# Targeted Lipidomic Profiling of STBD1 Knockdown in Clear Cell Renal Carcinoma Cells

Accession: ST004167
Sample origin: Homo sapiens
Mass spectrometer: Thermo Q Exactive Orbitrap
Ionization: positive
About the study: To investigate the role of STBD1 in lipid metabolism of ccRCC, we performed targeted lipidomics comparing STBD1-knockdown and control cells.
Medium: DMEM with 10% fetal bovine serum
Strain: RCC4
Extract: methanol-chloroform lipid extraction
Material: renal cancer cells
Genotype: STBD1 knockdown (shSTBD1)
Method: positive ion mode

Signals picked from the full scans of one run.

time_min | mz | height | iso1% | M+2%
8.66 | 734.7804 | 5.7e4 | - | -
8.69 | 842.6269 | 5.3e5 | 65 | -
8.69 | 1542.1478 | 4.3e5 | 105 | 50
8.69 | 1078.6535 | 2.9e5 | 60 | -
8.69 | 1568.1643 | 2.8e5 | 106 | 65
8.69 | 781.0535 | 2.4e5 | - | -
8.69 | 1564.1271 | 2.2e5 | 126 | -
8.69 | 1590.1440 | 2.0e5 | - | -
8.69 | 762.5009 | 2.0e5 | - | -
8.69 | 811.9613 | 1.8e5 | - | -
8.69 | 882.5986 | 1.7e5 | - | -
8.69 | 864.6098 | 1.7e5 | - | -
8.69 | 891.5446 | 1.3e5 | - | -
8.69 | 733.8260 | 1.0e5 | - | -
8.69 | 813.0173 | 9.9e4 | - | -
8.69 | 1185.3492 | 9.4e4 | - | -
8.71 | 874.5543 | 6.7e5 | 42 | -
8.71 | 822.5425 | 6.5e5 | 45 | 23
8.71 | 846.6015 | 3.9e5 | 48 | -
8.71 | 739.5728 | 3.7e5 | 45 | -
8.71 | 807.0687 | 2.9e5 | - | -
8.71 | 794.0606 | 2.6e5 | - | -
8.71 | 575.5030 | 2.4e5 | 41 | -
8.71 | 518.5665 | 2.0e5 | - | -
8.71 | 868.5870 | 1.8e5 | - | -
8.71 | 1592.1612 | 1.7e5 | - | -
8.71 | 618.5540 | 1.3e5 | - | -
8.71 | 819.0699 | 1.0e5 | 102 | -
8.71 | 384.3465 | 8.4e4 | - | -
8.71 | 311.2213 | 7.6e4 | - | -
8.71 | 267.1950 | 6.7e4 | - | -
8.74 | 512.5041 | 5.7e5 | - | -
8.74 | 341.3049 | 5.2e5 | 28 | -
8.74 | 339.2893 | 4.9e5 | - | -
8.74 | 738.5051 | 4.7e5 | 25 | -
8.74 | 625.5195 | 3.0e5 | - | -
8.74 | 864.5261 | 2.5e5 | 69 | 42
8.74 | 868.6408 | 2.1e5 | - | -
8.74 | 1547.0912 | 1.7e5 | - | -
8.74 | 777.5655 | 1.6e5 | - | -
